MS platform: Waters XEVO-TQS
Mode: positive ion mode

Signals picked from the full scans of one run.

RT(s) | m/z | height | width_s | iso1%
203 | 153.021 | 2.8e6 | 18 | -
203 | 153.085 | 2.6e6 | 18 | -
203 | 293.064 | 2.3e6 | 16 | -
203 | 296.073 | 2.1e6 | 35 | -
203 | 56.063 | 2.1e6 | 12 | -
205 | 127.918 | 3.0e6 | 27 | -
205 | 134.002 | 3.0e6 | 43 | -
205 | 233.962 | 2.4e6 | 18 | -
205 | 97.755 | 1.9e6 | 16 | -
207 | 111.203 | 9.1e6 | 8 | -
207 | 134.066 | 4.6e6 | 67 | -
207 | 177.163 | 3.0e6 | 143 | -
207 | 177.547 | 2.8e6 | 31 | -
207 | 113.637 | 2.6e6 | 43 | -
207 | 238.957 | 2.5e6 | 49 | -
207 | 118.376 | 2.5e6 | 31 | -
207 | 122.090 | 2.4e6 | 29 | -
207 | 179.340 | 2.4e6 | 22 | -
207 | 179.212 | 1.8e6 | 24 | -
209 | 293.000 | 2.8e6 | 77 | -
209 | 69.320 | 2.4e6 | 18 | -
209 | 148.794 | 2.2e6 | 16 | -
209 | 179.276 | 2.0e6 | 27 | -
209 | 227.559 | 1.9e6 | 20 | -
211 | 112.997 | 5.0e6 | 12 | -
211 | 194.773 | 3.3e6 | 33 | -
211 | 68.551 | 3.1e6 | 49 | -
211 | 145.785 | 2.9e6 | 31 | -
211 | 129.775 | 2.5e6 | 29 | -
213 | 128.110 | 3.1e6 | 24 | -
213 | 239.213 | 2.6e6 | 37 | -
213 | 55.999 | 2.0e6 | 10 | -
213 | 146.041 | 1.6e6 | 16 | -
215 | 216.737 | 2.5e6 | 18 | -
215 | 238.765 | 1.9e6 | 14 | -
217 | 128.430 | 3.6e6 | 49 | -
217 | 148.602 | 3.1e6 | 67 | -
217 | 217.185 | 2.8e6 | 12 | -
217 | 217.313 | 2.8e6 | 45 | -
217 | 100.573 | 2.7e6 | 12 | -
